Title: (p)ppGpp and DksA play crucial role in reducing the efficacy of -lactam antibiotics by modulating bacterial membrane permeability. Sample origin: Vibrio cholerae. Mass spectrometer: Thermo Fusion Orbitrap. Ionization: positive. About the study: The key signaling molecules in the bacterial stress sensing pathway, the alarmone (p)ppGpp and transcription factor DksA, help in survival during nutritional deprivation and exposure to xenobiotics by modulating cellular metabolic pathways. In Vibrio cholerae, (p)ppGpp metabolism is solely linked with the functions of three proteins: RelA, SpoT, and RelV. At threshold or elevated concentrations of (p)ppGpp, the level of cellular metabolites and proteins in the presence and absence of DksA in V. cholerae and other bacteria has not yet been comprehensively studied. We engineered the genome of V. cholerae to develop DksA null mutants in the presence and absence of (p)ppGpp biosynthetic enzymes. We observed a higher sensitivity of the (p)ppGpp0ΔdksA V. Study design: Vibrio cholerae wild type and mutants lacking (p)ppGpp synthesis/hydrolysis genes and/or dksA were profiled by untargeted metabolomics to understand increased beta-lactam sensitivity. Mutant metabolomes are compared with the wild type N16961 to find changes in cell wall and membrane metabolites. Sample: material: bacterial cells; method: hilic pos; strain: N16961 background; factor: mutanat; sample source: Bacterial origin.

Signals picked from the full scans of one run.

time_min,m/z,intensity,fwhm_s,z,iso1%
4.72,328.063,8.4e3,25,-,-
4.72,721.064,8.1e3,21,-,-
4.72,603.131,6.5e3,18,-,-
4.72,819.087,4.7e3,9,-,-
4.75,570.917,5.7e4,11,-,-
4.75,588.927,4.9e4,16,1,30
4.75,566.922,4.5e4,11,-,-
4.75,607.949,4.3e4,14,-,-
4.75,183.063,2.2e4,23,-,-
4.75,828.942,1.9e4,27,1,29
4.75,184.047,1.9e4,23,-,-
4.75,564.928,1.7e4,19,-,-
4.75,298.078,1.7e4,23,-,-
4.75,587.944,1.7e4,11,-,-
4.75,583.949,1.4e4,7,-,-
4.75,284.155,1.1e4,12,-,-
4.75,565.175,1.1e4,19,-,-
4.75,182.118,1.0e4,27,-,-
4.75,665.102,9.2e3,21,-,-
4.75,248.043,8.9e3,19,-,-
4.75,723.062,7.2e3,12,-,-
4.75,113.046,5.7e3,19,-,-
4.75,983.345,5.6e3,16,-,-
4.75,168.052,5.4e3,19,-,-
4.78,737.038,3.6e4,25,1,25
4.78,962.171,2.5e4,21,-,-
4.78,964.169,1.3e4,21,-,-
4.78,284.039,9.8e3,23,-,-
4.78,706.098,8.4e3,18,-,-
4.78,151.049,7.3e3,12,-,-
4.78,321.047,6.7e3,18,-,-
4.78,245.115,6.5e3,23,-,-
4.78,346.223,6.3e3,44,-,-
4.78,872.264,5.6e3,14,-,-
4.81,753.012,5.6e4,27,1,23
4.81,282.083,5.5e4,27,1,12
4.81,300.094,4.5e4,23,-,-
4.81,323.052,4.2e4,27,-,-
4.81,663.105,2.3e4,21,-,-
4.81,888.238,1.8e4,19,1,35
